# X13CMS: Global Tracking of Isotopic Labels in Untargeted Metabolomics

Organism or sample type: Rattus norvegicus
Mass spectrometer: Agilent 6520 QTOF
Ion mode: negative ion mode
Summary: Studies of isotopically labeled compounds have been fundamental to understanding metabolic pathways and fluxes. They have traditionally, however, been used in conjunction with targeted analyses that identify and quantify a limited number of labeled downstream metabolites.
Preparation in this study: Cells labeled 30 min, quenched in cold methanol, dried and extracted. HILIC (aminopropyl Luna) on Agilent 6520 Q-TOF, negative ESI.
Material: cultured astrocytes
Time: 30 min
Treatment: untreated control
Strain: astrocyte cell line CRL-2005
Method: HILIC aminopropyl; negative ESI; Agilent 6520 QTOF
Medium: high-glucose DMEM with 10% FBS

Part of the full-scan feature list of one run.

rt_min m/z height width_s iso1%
17.24 1322.967 3.4e3 155 -
17.24 1126.010 3.1e3 23 -
17.24 1289.975 2.7e3 12 -
17.24 1054.950 2.6e3 10 -
17.24 1296.951 2.5e3 21 -
17.24 1044.982 2.4e3 12 -
17.24 834.958 2.4e3 9 -
17.26 1214.967 2.6e3 4 -
17.26 1084.515 2.4e3 8 -
17.26 554.034 2.2e3 8 -
17.27 895.989 8.7e3 159 -
17.27 755.999 6.3e3 147 -
17.27 1008.974 3.6e3 115 -
17.27 1165.989 3.6e3 14 -
17.27 1007.474 3.1e3 95 -
17.27 1394.955 3.1e3 35 -
17.27 1089.475 2.9e3 103 -
17.29 79.958 5.6e3 59 -
17.29 1404.966 3.0e3 87 117
17.29 1429.951 2.5e3 16 -
17.31 181.965 4.3e3 51 -
17.31 1242.455 2.9e3 8 -
17.31 1125.518 2.1e3 6 -
17.32 965.976 5.5e3 137 -
17.32 776.038 4.5e3 6 -
17.32 731.982 4.3e3 169 -
17.32 1364.952 3.3e3 95 -
17.32 1218.940 3.0e3 17 -
17.32 1161.956 2.4e3 21 -
17.34 1324.955 3.9e3 114 64
17.34 126.004 3.7e3 57 -
17.34 1020.487 3.6e3 40 -
17.34 943.995 3.4e3 7 -
17.34 591.981 3.3e3 35 -
17.34 1119.948 3.1e3 69 -
17.34 509.986 2.9e3 28 -
17.34 751.982 2.7e3 14 -
17.34 1107.956 2.7e3 8 -
17.34 1351.944 2.6e3 41 -
17.34 1067.976 2.4e3 15 -
